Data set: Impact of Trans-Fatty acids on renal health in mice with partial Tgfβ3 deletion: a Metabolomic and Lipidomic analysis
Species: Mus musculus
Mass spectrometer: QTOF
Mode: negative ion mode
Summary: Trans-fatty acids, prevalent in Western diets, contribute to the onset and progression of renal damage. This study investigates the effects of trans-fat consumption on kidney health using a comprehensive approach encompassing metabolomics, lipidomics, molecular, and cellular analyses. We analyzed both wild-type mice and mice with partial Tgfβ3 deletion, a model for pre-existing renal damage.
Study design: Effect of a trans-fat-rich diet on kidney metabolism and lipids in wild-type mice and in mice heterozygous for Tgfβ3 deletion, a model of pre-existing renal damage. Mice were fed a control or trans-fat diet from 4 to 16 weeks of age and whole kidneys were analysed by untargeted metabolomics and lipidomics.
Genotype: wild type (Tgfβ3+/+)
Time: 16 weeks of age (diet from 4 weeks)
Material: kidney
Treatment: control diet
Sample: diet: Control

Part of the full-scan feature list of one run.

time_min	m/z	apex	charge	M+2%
0.63	102.949	6.0e4	1	-
0.63	146.939	5.2e4	1	-
0.63	58.959	1.8e4	-	-
0.63	336.860	1.6e4	1	22
0.63	307.856	1.6e4	1	6
0.63	158.979	1.3e4	1	17
0.63	217.861	1.2e4	-	-
0.63	173.871	9.6e3	-	-
0.63	114.989	8.7e3	1	-
0.63	352.855	7.8e3	-	-
0.63	129.881	7.4e3	-	-
0.63	304.910	7.2e3	-	-
0.63	218.869	6.2e3	-	-
0.63	408.789	5.9e3	-	-
0.63	453.787	4.9e3	1	32
0.63	262.859	4.6e3	-	-
0.63	100.953	4.4e3	-	-
0.63	174.878	4.4e3	-	-
0.63	263.866	4.1e3	-	-
0.65	190.929	3.4e4	1	-
0.66	326.903	7.9e3	-	-
0.66	102.934	7.1e3	-	-
0.66	258.916	6.1e3	-	-
0.68	112.986	1.3e5	-	-
0.68	264.934	1.4e4	-	-
0.68	235.926	8.4e3	-	-
0.70	168.028	5.8e4	-	-
0.70	184.001	1.2e4	-	-
0.70	154.062	7.0e3	-	-
0.70	88.040	5.2e3	-	-
0.70	180.066	5.0e3	-	-
0.71	134.047	9.4e4	-	-
0.71	146.046	4.9e4	1	-
0.71	102.056	3.3e4	1	-
0.71	145.062	9.1e3	-	-
0.71	181.071	7.2e3	-	-
0.71	225.986	7.1e3	-	-
0.71	315.024	6.2e3	-	-
0.71	330.997	6.1e3	-	-
0.71	68.996	6.1e3	-	-
0.71	93.045	5.8e3	-	-
0.71	59.014	4.5e3	-	-
0.71	178.017	4.2e3	-	-
0.71	241.959	4.1e3	-	-
0.71	131.045	4.1e3	-	-
0.73	124.008	8.7e5	1	4
0.73	267.074	1.9e5	1	2
0.73	135.031	6.0e4	1	-
0.73	271.004	5.8e4	1	9
0.73	243.063	3.5e4	1	-
0.73	181.966	2.6e4	-	-
0.73	286.978	1.9e4	-	-
0.73	132.030	1.3e4	-	-
0.73	92.928	1.2e4	-	-
0.73	179.056	1.1e4	-	-
0.73	293.042	1.0e4	-	-
0.73	325.032	9.0e3	-	-
0.73	279.037	8.9e3	-	-
0.73	282.084	8.6e3	-	-
0.73	94.925	8.0e3	-	-
0.73	390.954	7.6e3	-	-
0.73	110.024	7.5e3	-	-
0.73	111.020	7.5e3	-	-
0.73	414.071	7.2e3	-	-
0.73	340.033	7.0e3	-	-
0.73	113.025	6.7e3	-	-
0.73	267.945	6.3e3	-	-
0.73	392.951	6.1e3	-	-
0.73	139.984	5.8e3	-	-
0.73	391.943	4.5e3	-	-
0.73	430.045	4.3e3	1	-
0.73	377.086	4.2e3	-	-
0.73	250.994	4.2e3	-	-
0.73	356.099	4.1e3	-	-
0.73	106.981	4.0e3	-	-
0.75	160.842	7.0e5	-	-
0.75	162.839	6.2e5	-	-
0.75	197.808	4.4e5	-	-
0.75	195.811	3.4e5	-	-
0.75	199.805	2.0e5	-	-
0.75	164.836	2.0e5	-	-
0.75	201.802	3.9e4	-	-
0.75	360.072	3.6e4	1	3
0.75	158.847	3.2e4	-	-
0.75	151.026	2.8e4	-	-
0.75	193.035	2.5e4	1	-
0.75	337.045	2.2e4	1	-
0.75	166.833	1.9e4	-	-
0.75	195.051	1.8e4	-	-
0.75	193.815	1.7e4	-	-
0.75	214.049	1.5e4	-	-
0.75	233.861	1.5e4	-	-
0.75	161.842	1.4e4	-	-
0.75	163.839	1.3e4	-	-
0.75	108.020	1.2e4	-	-
0.75	219.845	1.0e4	-	-
0.75	382.102	9.2e3	-	-
0.75	198.808	8.3e3	-	-
0.75	196.811	7.1e3	-	-
0.75	420.034	5.6e3	-	-
0.75	245.043	5.0e3	-	-
0.75	290.874	4.9e3	-	-
0.75	418.001	4.8e3	-	-
0.75	92.026	4.4e3	-	-
0.75	249.022	4.0e3	-	-
0.76	125.873	1.9e5	-	-
0.76	127.870	1.2e5	-	-
0.76	185.022	3.1e4	1	-
0.76	128.035	2.9e4	1	-
0.76	129.867	1.9e4	-	-
0.76	185.875	1.6e4	1	50
0.76	381.111	1.2e4	-	-
0.76	123.878	1.1e4	-	-
0.76	218.104	1.1e4	-	-
0.76	141.868	8.5e3	-	-
0.76	152.995	8.2e3	-	-
0.76	199.038	6.8e3	-	-
0.76	78.959	5.4e3	-	-
0.76	143.865	5.0e3	-	-
0.76	288.877	4.9e3	-	-
0.76	177.845	4.3e3	-	-
0.76	200.881	4.2e3	-	-
0.76	241.012	4.1e3	-	-
0.76	179.841	3.9e3	-	-
0.78	273.038	1.1e5	1	3
0.78	242.080	4.9e4	-	-
0.78	110.985	1.8e4	-	-
0.78	955.972	1.7e4	1	34
0.78	514.285	1.5e4	-	-
0.78	157.845	1.1e4	-	-
0.78	186.045	8.6e3	-	-
0.78	159.842	7.2e3	-	-
0.78	367.926	5.1e3	-	-
0.78	184.879	4.9e3	-	-
0.78	221.844	4.8e3	-	-
0.78	231.879	4.5e3	-	-
0.78	292.073	4.5e3	-	-
0.78	128.877	4.3e3	-	-
0.78	114.025	4.3e3	-	-
0.78	346.128	4.2e3	1	-
0.80	187.042	3.2e4	1	-
0.80	89.025	2.2e4	1	-
0.80	115.021	1.6e4	-	-
0.80	303.921	1.1e4	1	66
0.80	168.042	4.7e3	-	-
0.81	178.920	1.2e4	-	-
0.81	122.876	6.1e3	-	-
0.81	144.959	4.1e3	-	-
0.81	180.917	4.1e3	-	-
0.83	302.101	1.1e4	1	-
0.83	121.029	7.8e3	1	-
0.83	91.912	4.0e3	-	-
0.85	126.880	7.4e3	-	-
0.85	134.865	7.3e3	-	-
0.85	132.867	6.1e3	-	-
0.85	376.191	4.2e3	-	-
0.86	213.056	9.5e3	-	-
0.86	515.288	4.5e3	1	-
0.86	176.979	4.1e3	-	-
0.88	409.108	4.2e3	1	-
0.91	126.996	5.0e4	1	29
0.91	262.971	6.1e3	-	-
0.91	288.971	4.3e3	-	-
0.93	136.910	5.0e3	-	-
1.03	96.969	1.4e4	-	-
1.03	558.120	5.4e3	1	-
1.08	365.164	4.0e3	1	-
1.15	289.087	7.0e3	1	-
1.18	309.207	4.2e3	1	-
1.20	311.223	6.7e3	1	-
1.25	152.904	4.4e3	-	-
1.40	265.149	1.7e5	1	4
1.40	96.961	2.4e4	-	-
1.48	297.153	3.3e4	1	5
1.56	309.175	6.4e4	1	-
1.61	666.060	1.9e4	1	16
1.65	295.228	8.4e3	1	-
1.66	353.201	3.7e4	1	6
1.70	397.227	1.8e4	1	-
1.73	441.253	8.8e3	1	11
1.75	311.170	1.2e5	1	4
1.75	485.279	4.3e3	1	-
1.81	297.244	4.9e3	1	-
1.91	293.180	6.7e4	1	5
1.93	329.030	9.8e3	-	-
1.93	226.998	5.0e3	-	-
1.96	421.227	4.2e3	1	-
1.98	555.273	5.7e3	1	-
2.01	507.273	4.7e3	1	-
2.05	255.011	8.0e3	-	-
2.06	325.185	1.5e5	1	5
2.16	544.268	4.4e3	1	-
2.18	500.279	5.2e4	1	-
2.18	612.331	1.6e4	1	-
2.18	303.233	5.6e3	1	-
2.20	337.206	1.9e4	1	-
2.21	588.331	2.1e4	1	8
2.21	564.331	2.1e4	1	6
2.30	524.279	5.7e4	1	6
2.35	500.279	6.2e4	1	5
2.35	381.232	1.2e4	1	7
2.35	476.279	9.0e3	1	7
2.40	452.279	6.9e3	1	-
2.41	483.273	6.3e3	1	10
2.41	425.258	6.0e3	1	-
2.48	339.201	7.6e4	1	5
2.56	736.138	9.4e3	1	18
2.56	568.326	4.0e3	1	-
2.60	624.352	4.5e3	1	-
2.61	452.279	4.6e4	1	3
2.61	656.378	1.2e4	1	8
2.61	496.268	6.0e3	1	-
2.61	582.341	5.7e3	1	-
2.61	255.233	4.0e3	1	-
2.63	136.984	1.6e4	-	-
2.65	670.394	6.6e3	1	12
2.71	540.332	1.0e5	1	6
2.71	480.310	1.6e4	1	7
2.71	478.294	5.8e3	-	-
2.73	180.975	1.5e4	-	-
2.75	321.211	7.2e3	1	6
2.88	594.342	4.2e3	1	-
2.93	608.357	5.8e3	1	-
2.95	478.295	3.7e4	1	-
3.08	566.347	1.1e4	1	8
3.20	436.284	1.1e4	1	-
3.21	642.399	8.1e3	1	10
3.26	599.320	6.4e3	1	10
3.43	526.352	7.2e3	1	9
3.46	480.310	6.1e3	1	-
3.55	462.300	8.7e3	1	-
3.66	500.209	6.4e3	1	8
3.75	596.357	4.5e3	1	-
3.80	480.311	7.2e4	1	5
3.80	327.233	2.0e4	1	3
3.80	610.373	1.6e4	1	8
3.81	524.300	3.1e4	1	6
3.81	666.399	4.5e3	1	-
3.86	134.988	9.1e3	-	-
3.88	303.233	2.0e4	1	-
3.90	279.233	4.8e3	1	-
3.90	415.210	4.4e3	1	-
3.90	425.164	4.2e3	1	22
3.90	441.208	4.0e3	1	-
3.96	568.363	4.0e4	1	6
3.96	508.341	5.1e3	1	-
4.00	178.978	9.0e3	-	-
4.28	620.357	4.0e3	1	-
4.40	391.209	9.5e3	1	-
4.40	417.208	8.7e3	1	-
4.40	446.162	5.2e3	1	-
4.40	389.213	4.3e3	1	-
4.41	401.164	7.0e3	1	20
4.41	432.182	5.5e3	1	-
4.41	255.233	4.5e3	1	-
4.63	464.315	6.3e3	1	-
4.90	427.179	4.2e3	1	-
4.90	417.224	4.0e3	1	-
4.93	281.249	4.0e3	1	-
4.96	492.195	4.2e3	1	34
4.98	502.224	1.7e4	1	6
4.98	473.273	5.9e3	1	-
5.34	355.029	1.7e4	-	-
5.41	465.305	5.4e4	1	8
5.64	252.997	7.3e3	-	-
5.91	356.030	4.4e3	-	-
5.96	281.010	1.3e4	-	-
6.26	419.240	5.5e3	1	-
6.26	474.193	4.7e3	1	-
6.26	283.265	4.7e3	1	-
6.28	445.239	5.6e3	1	-
6.28	460.214	4.9e3	1	-
6.29	429.195	6.5e3	1	22
6.76	224.965	5.9e3	-	-
6.83	270.971	5.1e3	-	-
7.33	429.048	4.0e3	-	-
8.38	254.937	4.4e3	-	-
8.91	373.954	1.1e4	-	-
8.96	385.982	6.5e3	-	-
9.01	294.995	7.3e3	-	-
9.16	383.983	4.4e4	-	-
9.16	458.003	1.3e4	1	-
9.16	375.951	5.6e3	1	-
9.23	328.956	4.6e3	-	-
9.24	447.976	5.0e3	-	-
9.28	384.984	1.2e4	-	-
9.28	532.022	8.0e3	-	-
9.41	547.323	5.2e4	1	7
9.41	521.323	1.9e4	1	7
9.41	556.218	1.5e4	1	60
9.41	994.936	7.7e3	-	-
9.41	519.327	5.2e3	1	-
9.43	566.247	2.3e4	1	33
9.43	576.276	9.2e3	1	11
9.43	533.343	5.1e3	1	-
9.48	174.956	1.1e4	-	-
9.84	776.499	1.5e4	1	20
9.98	252.997	5.9e3	-	-
10.01	329.030	6.2e3	-	-
10.04	116.929	4.7e3	-	-
10.14	904.600	8.0e3	1	18
10.21	255.011	4.7e3	-	-
10.31	281.010	1.2e4	-	-
10.63	355.029	1.6e4	-	-
10.79	356.030	4.2e3	-	-
10.86	922.609	5.6e3	1	19
11.08	778.515	2.4e4	1	31
11.38	906.616	1.2e4	1	19
11.39	745.551	3.3e4	1	12
11.46	99.926	5.2e3	-	-
12.01	375.951	6.3e3	-	-
12.01	328.956	5.8e3	-	-
12.03	373.954	1.4e4	-	-
12.09	744.563	5.4e3	-	-
12.18	447.975	5.7e3	-	-
12.19	580.495	1.3e4	1	11
12.41	338.985	1.3e4	-	-
12.49	815.553	1.6e4	1	12
12.49	687.545	8.4e3	1	13
12.51	747.569	3.5e5	1	9
12.51	893.494	1.2e4	1	28
12.51	878.511	4.2e3	1	-
12.53	760.492	6.2e3	1	19
12.53	533.022	4.4e3	-	-
12.54	892.488	8.2e3	-	-
12.54	339.988	4.4e3	-	-
12.61	881.518	1.7e4	1	27
12.68	736.492	1.5e4	1	-
12.68	712.492	4.4e3	1	16
12.69	833.518	1.0e4	1	16
12.76	857.519	3.1e4	1	14
12.88	384.984	1.6e4	-	-
12.99	750.530	5.5e3	1	-
12.99	299.936	4.6e3	-	-
13.03	220.976	7.8e3	-	-
13.03	459.004	6.2e3	-	-
13.03	254.937	5.3e3	-	-
13.11	294.994	9.1e3	-	-
13.19	786.508	1.2e4	1	-
13.19	824.544	5.0e3	-	-
13.23	809.525	7.4e3	1	21
13.24	800.545	6.2e3	-	-
13.31	385.982	8.8e3	-	-
13.31	738.508	6.0e3	1	-
13.33	383.983	6.1e4	-	-
13.33	745.503	8.9e3	1	-
13.34	750.582	4.2e3	1	-
13.36	883.534	7.3e3	1	-
13.41	874.560	1.1e4	-	-
13.41	859.534	6.2e3	1	21
13.43	582.511	4.7e4	1	9
13.43	458.003	1.8e4	-	-
13.43	681.427	1.1e4	1	11
13.46	875.564	6.4e3	-	-
13.48	370.004	4.8e3	-	-
13.49	808.549	6.4e3	-	-
13.51	532.021	1.1e4	-	-
13.59	293.987	4.2e3	-	-
13.61	776.545	2.3e4	1	14
13.68	265.972	4.3e3	-	-
13.71	762.510	1.6e5	1	11
13.71	908.436	6.4e3	1	34
13.71	907.430	4.3e3	-	-
13.73	783.501	1.1e4	1	8
13.73	830.495	7.7e3	1	-
13.73	867.540	4.1e3	1	-
13.74	834.564	5.2e3	-	-
13.76	996.490	6.3e3	1	48
13.78	782.498	2.5e4	-	-
13.78	1027.508	5.3e3	1	24
13.79	850.563	3.7e5	1	-
13.79	714.508	4.0e4	1	11
13.79	206.974	2.1e4	-	-
13.79	162.983	1.6e4	-	-
13.79	918.547	1.3e4	1	-
13.79	253.919	4.3e3	-	-
13.83	118.993	6.2e3	-	-
13.84	835.546	4.6e3	1	-
13.88	738.510	3.0e5	1	9
13.88	806.496	1.5e4	1	-
13.88	883.430	6.9e3	-	-
13.89	884.436	1.1e4	1	25
13.89	844.542	5.0e3	-	-
13.91	721.502	1.1e4	1	-
13.94	843.539	1.0e4	-	-
13.94	149.006	8.8e3	-	-
13.98	802.563	2.3e5	1	10
13.98	870.548	8.9e3	1	20
13.99	902.113	1.1e4	1	65
13.99	948.489	5.0e3	1	41
14.01	826.563	2.8e5	1	-
14.01	828.095	6.5e3	-	-
14.04	754.077	5.5e3	-	-
14.06	894.548	1.1e4	1	-
14.09	972.490	5.4e3	1	-
14.09	829.096	4.5e3	-	-
14.11	770.513	2.2e4	1	19
14.16	606.039	7.6e3	-	-
14.16	680.058	6.0e3	1	-
14.24	264.966	8.3e3	-	-
